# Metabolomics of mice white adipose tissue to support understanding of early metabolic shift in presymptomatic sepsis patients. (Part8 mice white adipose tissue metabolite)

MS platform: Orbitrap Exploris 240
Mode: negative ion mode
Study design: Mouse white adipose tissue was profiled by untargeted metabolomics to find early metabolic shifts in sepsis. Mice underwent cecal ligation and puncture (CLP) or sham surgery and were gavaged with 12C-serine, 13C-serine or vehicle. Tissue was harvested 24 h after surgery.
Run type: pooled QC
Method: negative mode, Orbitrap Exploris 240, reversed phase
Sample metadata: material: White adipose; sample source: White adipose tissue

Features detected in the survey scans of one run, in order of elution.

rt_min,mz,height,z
4.92,187.873,1.2e5,-
4.92,223.902,1.1e5,-
4.92,133.907,9.6e4,-
4.92,148.879,9.1e4,-
4.92,213.873,9.1e4,-
4.92,153.913,9.1e4,-
4.92,293.885,8.7e4,-
4.92,144.923,8.6e4,-
4.92,283.856,5.8e4,-
4.92,265.890,5.8e4,-
4.92,85.947,4.9e4,-
4.92,230.843,4.8e4,-
4.92,285.853,4.1e4,-
4.92,157.899,3.9e4,-
4.92,157.863,3.9e4,-
4.92,145.881,3.8e4,-
4.92,119.908,3.7e4,-
4.92,210.879,3.7e4,-
4.92,224.895,3.6e4,-
4.93,163.847,1.9e5,-
4.93,161.850,1.9e5,-
4.93,209.834,1.7e5,-
4.93,361.961,1.6e5,-
4.93,351.932,1.3e5,-
4.93,238.875,1.1e5,-
4.93,197.808,9.8e4,-
4.93,371.990,9.8e4,-
4.93,123.878,9.2e4,-
4.93,201.889,8.9e4,-
4.93,195.811,8.0e4,-
4.93,255.822,7.9e4,-
4.93,257.819,7.8e4,-
4.93,189.871,7.6e4,-
4.93,265.851,7.2e4,-
4.93,228.846,7.2e4,-
4.93,242.887,6.0e4,-
4.93,226.901,5.6e4,-
4.93,199.805,5.2e4,-
4.93,229.902,4.1e4,-
4.93,179.981,4.0e4,-
4.93,233.861,3.4e4,-
4.93,203.844,3.2e4,-
4.95,221.842,1.7e5,-
4.95,267.848,4.6e4,-
4.95,203.886,4.3e4,-
4.95,150.876,3.7e4,-
4.97,165.844,7.0e4,-
4.97,141.913,5.1e4,-
4.97,289.934,4.3e4,-
4.97,611.718,3.6e4,-
4.97,216.869,3.4e4,-
4.98,227.905,5.7e4,-
4.99,476.094,1.3e5,-
4.99,237.088,4.7e4,-
4.99,136.902,4.0e4,-
4.99,295.882,3.6e4,-
5.01,346.047,8.5e4,-
5.02,286.189,1.3e5,-
5.02,182.897,1.0e5,-
5.02,193.877,7.8e4,-
5.02,275.880,6.4e4,-
5.02,349.836,3.7e4,-
5.02,337.861,3.7e4,-
5.05,335.061,1.4e5,-
5.05,305.047,1.4e5,-
5.05,588.066,1.3e5,-
5.05,427.915,1.3e5,-
5.05,429.912,1.2e5,-
5.05,512.929,1.1e5,-
5.05,366.998,7.9e4,-
5.05,395.932,7.5e4,-
5.05,414.945,6.5e4,-
5.05,383.042,6.2e4,-
5.05,511.920,5.6e4,-
5.05,466.923,5.2e4,-
5.05,469.954,5.1e4,-
5.05,143.952,5.0e4,-
5.05,389.943,4.9e4,-
5.05,480.992,4.2e4,-
5.05,431.909,3.5e4,-
5.05,205.035,3.4e4,-
5.06,339.838,1.0e5,-
5.06,479.983,4.1e4,-
5.06,658.858,4.0e4,-
5.06,434.986,3.7e4,-
5.06,424.974,3.4e4,-
5.06,189.940,3.2e4,-
5.08,228.960,3.4e4,-
5.11,161.850,1.6e5,-
5.11,199.899,1.2e5,-
5.11,293.885,9.0e4,-
5.11,197.808,8.9e4,-
5.11,173.926,8.9e4,-
5.11,123.878,8.4e4,-
5.11,133.907,7.7e4,-
5.11,303.913,7.2e4,-
5.11,213.873,6.9e4,-
5.11,283.856,6.6e4,-
5.11,165.844,6.5e4,-
5.11,143.884,5.8e4,-
